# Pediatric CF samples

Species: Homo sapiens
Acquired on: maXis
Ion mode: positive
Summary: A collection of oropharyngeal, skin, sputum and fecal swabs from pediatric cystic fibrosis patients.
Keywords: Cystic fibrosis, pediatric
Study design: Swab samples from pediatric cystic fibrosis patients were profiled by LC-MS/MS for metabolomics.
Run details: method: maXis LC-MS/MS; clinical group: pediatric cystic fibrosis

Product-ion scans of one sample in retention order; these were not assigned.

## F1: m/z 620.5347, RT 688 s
# m/z;rel_int
109.097;0.03
111.111;0.02
113.091;0.02
121.093;0.03
136.108;0.02
149.129;0.02
159.112;0.02
167.102;0.02
179.143;0.02
187.145;0.02
199.140;0.02
209.112;0.02
215.129;0.02
227.197;1.00
227.259;0.02
228.202;0.15
243.207;0.03
245.224;0.02
247.243;0.02
251.187;0.02
261.216;0.03
265.246;0.03
276.205;0.03
277.217;0.03
279.231;0.04
305.206;0.03
307.186;0.09
307.260;0.02
308.266;0.02
319.183;0.05
320.190;0.03
343.220;0.03
472.380;0.02
617.476;0.03
618.478;0.03
620.527;0.10

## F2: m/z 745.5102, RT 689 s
# m/z;rel_int
99.076;0.16
115.068;0.35
117.087;0.20
157.118;0.19
184.068;0.17
186.118;0.16
215.144;0.15
249.106;0.22
274.185;0.16
301.210;0.14
305.248;0.29
309.276;1.00
310.282;0.29
325.207;0.16
371.244;0.16
389.246;0.21
409.270;0.18
438.285;0.22
445.238;0.14
447.284;0.23
448.303;0.16
467.305;0.46
468.311;0.21
496.835;0.14
503.308;0.14
505.333;0.18
554.378;0.15
563.371;0.26
564.520;0.15
621.411;0.31
737.503;0.26
742.557;0.24
742.615;0.21
743.508;0.76
743.553;0.58
745.507;0.89

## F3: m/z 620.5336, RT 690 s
# m/z;rel_int
81.067;0.03
95.078;0.02
107.080;0.02
109.095;0.04
119.079;0.02
121.096;0.05
125.090;0.02
133.084;0.04
139.105;0.02
145.098;0.04
167.100;0.03
185.127;0.02
187.147;0.02
191.140;0.03
195.102;0.03
207.133;0.03
223.166;0.02
227.198;1.00
228.203;0.15
239.154;0.02
243.208;0.05
261.220;0.08
264.268;0.02
265.255;0.03
266.248;0.02
277.215;0.07
279.228;0.03
307.185;0.06
307.263;0.04
319.189;0.11
343.219;0.07
471.383;0.02
472.387;0.02
617.480;0.04
618.480;0.04
620.531;0.08

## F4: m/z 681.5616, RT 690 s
# m/z;rel_int
96.088;0.01
123.118;0.01
135.110;0.01
146.103;0.01
149.093;0.01
177.106;0.01
195.097;0.02
223.133;0.01
227.194;0.01
279.154;0.03
283.259;0.08
284.267;0.02
285.266;0.03
297.167;0.02
337.102;0.50
338.105;0.09
339.107;0.03
340.113;0.02
343.224;0.01
355.255;0.01
361.230;0.03
365.134;1.00
366.137;0.24
366.187;0.01
367.146;0.07
401.224;0.07
445.231;0.01
483.371;0.01
501.393;0.02
648.089;0.01
678.528;0.01
678.572;0.01
679.493;0.03
679.544;0.06
681.562;0.90

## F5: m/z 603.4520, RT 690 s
# m/z;rel_int
109.095;0.03
121.093;0.02
122.062;0.03
133.076;0.02
133.098;0.03
151.075;0.03
151.110;0.02
202.130;0.02
213.160;0.04
227.201;0.02
253.222;0.02
261.104;0.04
274.141;0.02
275.160;0.02
275.196;0.02
276.196;0.02
289.133;0.02
307.264;0.02
317.170;0.06
318.171;0.03
319.185;1.00
319.322;0.03
320.189;0.17
321.198;0.04
321.239;0.15
323.193;0.17
323.253;0.09
324.204;0.05
325.209;0.27
326.214;0.05
365.138;0.17
365.282;0.02
366.131;0.04
453.317;0.02
601.446;0.09
603.461;0.29

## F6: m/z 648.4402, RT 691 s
# m/z;rel_int
117.087;0.14
175.129;0.07
186.120;0.17
233.172;0.10
234.176;0.06
244.163;0.04
255.155;0.04
273.184;0.08
291.212;0.05
313.197;0.05
331.210;0.05
337.103;1.00
338.111;0.09
351.223;0.04
371.238;0.05
380.244;0.07
389.253;0.14
390.252;0.05
409.268;0.12
409.766;0.05
438.287;0.10
438.787;0.04
447.293;0.22
448.296;0.05
467.304;0.04
467.810;0.05
496.330;0.05
505.332;0.17
506.340;0.07
563.375;0.14
564.378;0.04
621.416;0.16
622.422;0.07
645.496;0.09
646.507;0.06
648.442;0.46

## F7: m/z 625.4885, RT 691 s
# m/z;rel_int
127.067;0.07
133.097;0.07
139.111;0.08
149.092;0.06
151.106;0.07
153.085;0.06
159.072;0.06
159.114;0.07
167.104;0.07
177.123;0.05
183.104;0.06
189.164;0.06
195.096;0.32
227.194;0.06
228.202;0.07
259.168;0.06
277.215;0.11
315.150;0.05
317.173;0.36
317.205;0.25
319.221;1.00
320.227;0.13
325.199;0.07
327.224;0.18
329.243;0.06
339.191;0.08
341.203;0.05
343.223;0.18
344.223;0.06
345.201;0.11
345.236;0.69
346.237;0.14
371.247;0.05
622.528;0.06
623.466;0.09
623.520;0.06

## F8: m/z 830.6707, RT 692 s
# m/z;rel_int
89.071;0.05
103.068;0.04
111.077;0.04
117.093;0.05
133.087;0.06
149.098;0.05
149.130;0.07
177.108;0.10
189.160;0.05
213.143;0.04
249.116;0.04
249.185;0.05
265.168;0.08
287.237;0.08
305.245;1.00
306.247;0.21
307.267;0.09
308.262;0.06
311.289;0.04
331.261;0.05
407.203;0.05
437.315;0.06
447.292;0.05
505.346;0.04
528.367;0.05
549.438;0.06
627.492;0.16
628.487;0.09
629.408;0.04
691.487;0.04
692.501;0.07
759.470;0.04
827.591;0.09
827.648;0.06
828.624;0.05
830.660;0.26

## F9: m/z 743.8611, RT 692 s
# m/z;rel_int
99.078;0.12
115.070;0.16
163.146;0.11
175.131;0.37
215.138;0.14
223.129;0.12
244.166;0.16
247.825;0.14
273.183;0.22
291.215;0.14
302.202;0.17
305.247;0.49
306.251;0.21
309.276;1.00
389.247;0.41
397.382;0.11
409.270;0.18
437.278;0.13
447.299;0.24
460.991;0.12
467.308;0.14
496.330;0.11
505.329;0.12
524.830;0.11
563.378;0.20
612.906;0.13
621.414;0.18
622.443;0.13
677.450;0.12
679.453;0.30
726.579;0.12
737.498;0.25
738.505;0.12
740.566;0.18
741.517;0.25
741.587;0.57

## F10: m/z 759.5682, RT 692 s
# m/z;rel_int
115.068;0.30
117.086;0.66
157.120;0.39
166.122;0.27
175.130;0.74
184.072;1.00
186.120;0.23
206.138;0.17
207.132;0.17
215.141;0.25
215.164;0.24
233.171;0.60
267.179;0.30
273.186;0.18
291.213;0.19
309.230;0.15
349.264;0.19
380.745;0.18
389.251;0.21
438.290;0.23
445.234;0.40
447.292;0.58
500.386;0.29
505.344;0.18
563.378;0.32
621.420;0.36
627.495;0.42
678.449;0.15
679.452;0.36
691.487;0.16
717.504;0.21
737.501;0.31
738.493;0.15
756.577;0.17
757.585;0.49
759.567;0.31

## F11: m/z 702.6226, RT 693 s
# m/z;rel_int
110.098;0.01
131.064;0.02
137.092;0.01
139.109;0.01
149.093;0.02
149.127;0.02
161.126;0.03
163.072;0.02
164.112;0.01
205.122;0.02
214.990;0.01
250.147;0.01
262.224;0.01
277.146;0.01
309.275;1.00
310.278;0.22
311.283;0.05
312.662;0.01
345.199;0.01
353.301;0.02
365.132;0.12
387.242;0.01
402.228;0.01
414.291;0.01
419.235;0.03
420.245;0.02
453.390;0.01
513.384;0.01
639.477;0.02
655.327;0.01
689.379;0.02
699.477;0.04
699.543;0.04
700.470;0.02
700.545;0.03
702.622;0.02

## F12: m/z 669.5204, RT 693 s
# m/z;rel_int
95.081;0.04
105.065;0.04
147.113;0.06
186.122;0.04
227.166;0.04
287.162;0.04
309.280;0.04
321.194;0.05
323.189;0.06
323.255;0.05
325.195;0.25
326.201;0.11
327.230;0.04
343.216;0.06
345.238;0.06
346.229;0.04
361.227;0.05
365.135;0.26
366.139;0.06
385.234;0.13
386.240;0.05
387.254;0.04
389.233;0.09
389.275;0.04
444.361;0.04
447.241;0.04
505.353;0.05
648.435;0.05
648.762;0.07
666.551;0.10
666.806;0.04
667.448;0.11
667.489;0.07
667.541;0.07
667.777;0.04
669.524;1.00

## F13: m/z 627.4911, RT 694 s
# m/z;rel_int
105.074;0.02
121.100;0.02
135.118;0.02
141.087;0.02
151.106;0.02
165.117;0.02
195.100;0.05
273.156;0.02
277.175;0.02
283.257;0.06
307.262;0.03
315.156;0.02
317.171;0.25
318.169;0.02
318.209;0.03
319.221;0.49
320.225;0.13
321.237;0.08
323.190;0.02
325.191;0.02
327.224;0.18
328.226;0.05
328.263;0.02
329.242;0.04
343.219;0.08
344.224;0.02
345.235;1.00
345.291;0.02
345.313;0.02
346.236;0.22
349.208;0.02
363.249;0.02
375.251;0.02
624.479;0.02
625.497;0.75
627.493;0.67

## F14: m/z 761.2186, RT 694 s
# m/z;rel_int
101.089;0.16
115.070;0.34
117.086;0.47
137.101;0.16
157.120;0.46
175.128;1.00
184.072;0.54
233.170;0.62
251.183;0.22
291.216;0.35
309.277;0.29
331.240;0.13
349.260;0.15
389.251;0.17
438.284;0.23
445.232;0.28
447.288;0.18
496.323;0.15
505.330;0.39
525.353;0.13
525.853;0.17
563.361;0.18
583.390;0.14
621.431;0.26
622.425;0.15
627.499;0.61
628.494;0.24
679.454;0.24
680.462;0.18
717.502;0.24
737.500;0.45
738.507;0.15
758.524;0.14
758.583;0.24
759.536;0.13
759.576;0.26

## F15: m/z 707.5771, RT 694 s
# m/z;rel_int
100.116;0.02
109.095;0.02
117.092;0.02
125.066;0.02
133.084;0.03
141.093;0.02
166.088;0.02
177.113;0.02
186.122;0.02
188.148;0.02
192.109;0.02
209.113;0.03
209.150;0.02
227.196;0.12
228.196;0.04
239.159;0.02
261.112;0.03
295.265;0.02
309.276;0.11
310.280;0.06
311.284;0.08
364.993;0.02
365.131;0.79
366.135;0.20
387.227;0.02
389.250;0.02
427.267;0.03
451.273;0.02
469.372;0.02
525.285;0.02
703.496;0.02
704.542;0.04
705.516;0.06
705.569;0.04
705.634;0.02
707.579;1.00

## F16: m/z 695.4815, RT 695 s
# m/z;rel_int
118.078;0.05
149.106;0.06
149.131;0.03
161.094;0.04
173.126;0.03
177.111;0.06
181.123;0.03
203.176;0.04
231.136;0.04
233.227;0.04
253.211;0.04
284.266;0.06
305.245;0.13
306.251;0.06
318.183;0.03
319.217;0.04
327.228;0.08
345.235;0.64
346.237;0.14
347.187;0.04
351.227;0.05
381.294;0.04
398.399;0.04
412.260;0.05
436.281;0.04
593.410;0.04
627.493;1.00
627.674;0.05
628.495;0.43
628.583;0.04
629.491;0.19
691.875;0.03
692.387;0.04
693.476;0.04
693.513;0.04
693.575;0.19

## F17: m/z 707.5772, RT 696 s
# m/z;rel_int
109.061;0.02
120.061;0.02
124.080;0.02
125.066;0.02
125.084;0.02
135.111;0.02
147.113;0.02
175.148;0.02
177.126;0.02
189.091;0.02
193.117;0.02
227.197;0.07
228.195;0.02
229.153;0.02
243.097;0.03
269.244;0.02
280.263;0.02
305.230;0.02
309.277;0.05
310.277;0.06
311.282;0.05
325.309;0.02
348.251;0.02
355.262;0.02
365.134;0.70
366.137;0.16
405.352;0.02
411.360;0.04
427.971;0.02
448.384;0.02
525.867;0.02
560.432;0.02
703.537;0.02
704.552;0.09
705.526;0.05
707.577;1.00

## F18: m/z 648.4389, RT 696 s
# m/z;rel_int
117.086;0.08
157.118;0.05
175.127;0.11
177.114;0.03
186.120;0.08
215.140;0.04
233.173;0.07
244.164;0.05
253.213;0.05
291.212;0.04
313.194;0.04
331.207;0.04
337.102;1.00
338.107;0.11
351.220;0.04
361.237;0.03
371.244;0.04
380.243;0.06
389.246;0.17
390.253;0.05
438.283;0.03
438.778;0.04
445.277;0.03
447.288;0.20
496.330;0.03
505.330;0.11
506.333;0.07
525.353;0.03
563.373;0.09
564.384;0.03
578.507;0.03
621.415;0.13
622.422;0.05
645.500;0.10
646.512;0.09
648.439;0.33

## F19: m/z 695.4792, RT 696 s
# m/z;rel_int
89.055;0.04
115.105;0.05
123.113;0.06
133.079;0.08
149.129;0.06
175.109;0.05
176.150;0.06
199.148;0.06
259.130;0.05
262.200;0.04
269.142;0.04
281.251;0.05
305.240;0.10
311.292;0.06
312.290;0.04
320.219;0.05
327.226;0.12
345.200;0.04
345.235;0.55
346.199;0.04
346.234;0.12
363.251;0.04
413.267;0.15
425.267;0.07
431.285;0.05
479.415;0.04
522.598;0.04
533.021;0.04
558.485;0.06
561.349;0.06
627.493;1.00
628.492;0.37
629.502;0.14
693.472;0.06
693.545;0.13
693.579;0.12

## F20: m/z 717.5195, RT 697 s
# m/z;rel_int
133.084;0.09
177.105;0.06
203.103;0.12
204.105;0.05
219.134;0.06
233.085;0.06
239.145;0.05
283.261;0.27
284.271;0.09
289.148;0.14
307.258;0.08
309.278;0.43
310.294;0.07
325.274;0.07
326.137;0.19
327.139;0.10
401.225;0.05
403.205;0.07
418.298;0.05
426.352;0.05
429.257;0.05
430.263;0.06
431.273;0.07
449.209;0.12
450.208;0.06
520.380;0.06
539.417;0.06
592.434;0.66
593.442;0.40
594.439;0.27
595.451;0.08
713.508;0.06
714.523;0.08
715.321;0.06
715.503;1.00
717.518;0.94

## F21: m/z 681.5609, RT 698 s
# m/z;rel_int
79.043;0.01
85.062;0.02
117.065;0.01
131.083;0.02
141.085;0.01
147.112;0.01
153.088;0.03
193.154;0.02
209.117;0.02
227.199;0.04
228.199;0.01
243.096;0.01
283.260;0.03
284.263;0.03
315.188;0.01
327.221;0.03
337.103;0.43
338.106;0.11
339.106;0.01
345.232;0.01
361.240;0.02
364.259;0.01
365.133;1.00
366.136;0.31
367.144;0.04
379.242;0.01
385.217;0.01
401.226;0.04
426.253;0.01
443.346;0.03
525.343;0.01
552.312;0.01
611.470;0.02
673.447;0.01
679.562;0.03
681.565;0.81

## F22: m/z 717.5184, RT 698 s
# m/z;rel_int
97.100;0.05
165.090;0.04
179.098;0.03
191.138;0.04
203.104;0.09
243.145;0.06
275.152;0.04
276.144;0.04
283.258;0.23
284.263;0.05
288.142;0.07
289.154;0.29
299.137;0.10
307.260;0.13
309.277;0.15
310.279;0.04
325.270;0.05
326.138;0.11
327.140;0.07
337.096;0.04
426.355;0.06
428.364;0.04
436.199;0.04
449.205;0.15
450.210;0.08
451.224;0.04
465.372;0.04
505.432;0.04
540.418;0.07
592.434;0.38
593.442;0.32
594.446;0.11
595.444;0.04
714.551;0.07
715.505;1.00
717.520;0.59

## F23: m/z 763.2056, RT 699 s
# m/z;rel_int
115.071;0.24
117.086;0.64
157.115;0.36
158.121;0.16
175.129;1.00
184.070;0.82
186.121;0.27
215.141;0.31
233.171;0.94
234.176;0.19
244.160;0.19
273.185;0.27
291.211;0.28
307.257;0.31
409.255;0.24
438.286;0.30
447.292;0.40
456.316;0.24
465.349;0.19
496.321;0.24
505.336;0.25
506.336;0.18
527.407;0.17
563.373;0.53
564.385;0.20
621.410;0.42
627.494;0.19
628.495;0.16
677.434;0.21
679.461;0.29
680.469;0.18
737.502;0.43
738.503;0.17
759.548;0.24
760.581;0.69
761.569;0.34

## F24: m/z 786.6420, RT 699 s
# m/z;rel_int
86.104;0.05
93.063;0.05
100.103;0.05
109.101;0.05
133.080;0.11
184.073;0.17
219.122;0.08
227.236;0.05
228.177;0.07
232.082;0.05
233.088;0.05
241.191;0.05
269.177;0.06
283.258;0.05
293.141;0.07
293.216;0.05
305.246;1.00
306.246;0.40
307.256;0.07
309.279;0.13
310.276;0.05
394.307;0.06
395.383;0.08
425.385;0.06
445.233;0.17
445.287;0.07
600.503;0.08
662.469;0.05
732.636;0.05
764.860;0.09
768.548;0.05
782.635;0.05
783.619;0.19
784.545;0.09
784.631;0.17
786.636;0.35

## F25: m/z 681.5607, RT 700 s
# m/z;rel_int
77.032;0.01
107.081;0.02
149.128;0.03
150.098;0.01
183.096;0.03
198.107;0.01
199.143;0.01
207.135;0.03
227.197;0.02
243.096;0.02
283.262;0.03
284.270;0.02
285.271;0.02
299.211;0.02
325.208;0.01
327.195;0.01
327.226;0.02
337.103;0.49
338.105;0.11
339.108;0.03
343.233;0.02
361.238;0.07
362.232;0.03
365.135;1.00
365.274;0.02
366.137;0.31
367.134;0.04
369.184;0.01
398.274;0.02
401.225;0.09
499.764;0.01
543.357;0.01
678.520;0.02
678.584;0.02
679.538;0.05
681.563;0.57

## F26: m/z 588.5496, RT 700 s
# m/z;rel_int
109.099;0.03
121.096;0.07
129.087;0.03
131.084;0.03
133.095;0.04
139.112;0.03
141.119;0.03
166.129;0.03
183.204;0.05
205.201;0.03
245.146;0.04
248.150;0.03
249.249;0.04
261.140;0.06
264.270;0.15
265.261;0.05
266.257;0.04
272.167;0.04
275.160;0.77
276.164;0.11
277.158;0.04
283.260;1.00
284.257;0.13
292.233;0.03
301.175;0.21
302.179;0.03
303.190;0.31
304.193;0.17
329.366;0.04
527.410;0.03
569.444;0.03
585.440;0.08
585.492;0.05
585.546;0.03
586.407;0.03
586.442;0.05

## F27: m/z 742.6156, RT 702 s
# m/z;rel_int
87.041;0.05
133.079;0.08
137.130;0.06
186.076;0.05
206.135;0.04
233.173;0.13
261.107;0.15
291.215;0.04
301.151;0.04
305.245;1.00
305.870;0.06
306.248;0.15
309.275;0.32
351.216;0.05
365.149;0.04
380.748;0.04
389.246;0.11
400.260;0.05
429.279;0.06
447.295;0.04
449.371;0.06
455.320;0.06
458.283;0.05
505.331;0.04
554.359;0.05
563.386;0.05
604.515;0.05
609.477;0.05
614.482;0.04
615.427;0.06
739.504;0.08
739.566;0.08
739.641;0.09
740.514;0.07
740.612;0.08
742.617;0.13

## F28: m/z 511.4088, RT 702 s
# m/z;rel_int
92.056;0.03
95.082;0.08
98.099;0.03
105.064;0.03
117.090;0.04
119.082;0.04
121.094;0.03
131.082;0.03
140.109;0.04
149.132;0.05
163.139;0.03
165.153;0.02
166.093;0.04
167.137;0.03
181.156;0.04
195.168;0.04
209.182;0.02
212.050;0.02
227.137;1.00
227.195;0.02
228.137;0.12
228.236;0.03
254.278;0.02
256.261;0.05
265.247;0.05
284.292;0.02
305.138;0.02
309.132;0.03
474.446;0.02
477.380;0.03
509.391;0.03
511.411;0.35

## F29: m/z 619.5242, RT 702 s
# m/z;rel_int
99.034;0.03
109.090;0.03
111.081;0.03
119.087;0.03
121.096;0.04
123.077;0.04
124.081;0.03
127.074;0.03
135.111;0.04
137.124;0.03
150.969;0.03
153.085;0.04
161.126;0.02
175.145;0.05
183.093;0.03
192.140;0.03
211.151;0.04
227.197;0.33
228.200;0.05
249.180;0.03
261.142;0.03
261.217;0.03
271.160;0.05
277.213;0.04
279.229;0.04
305.170;0.10
319.181;0.06
322.240;0.03
323.256;0.03
327.220;0.05
333.231;0.04
364.108;0.03
553.416;0.07
617.348;0.04
617.469;0.13
619.522;1.00

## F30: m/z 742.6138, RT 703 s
# m/z;rel_int
99.113;0.04
117.086;0.06
128.073;0.04
137.100;0.05
157.120;0.04
175.133;0.06
215.144;0.03
239.145;0.04
249.108;0.05
261.105;0.09
273.189;0.05
286.246;0.04
291.215;0.03
305.244;1.00
306.247;0.21
307.250;0.11
309.276;0.20
311.287;0.04
313.207;0.06
331.268;0.04
347.204;0.04
403.272;0.03
423.254;0.04
443.470;0.03
447.316;0.04
467.808;0.05
505.333;0.05
616.430;0.05
621.413;0.04
621.441;0.06
713.484;0.05
739.490;0.06
739.548;0.06
739.599;0.14
740.591;0.11
742.611;0.15
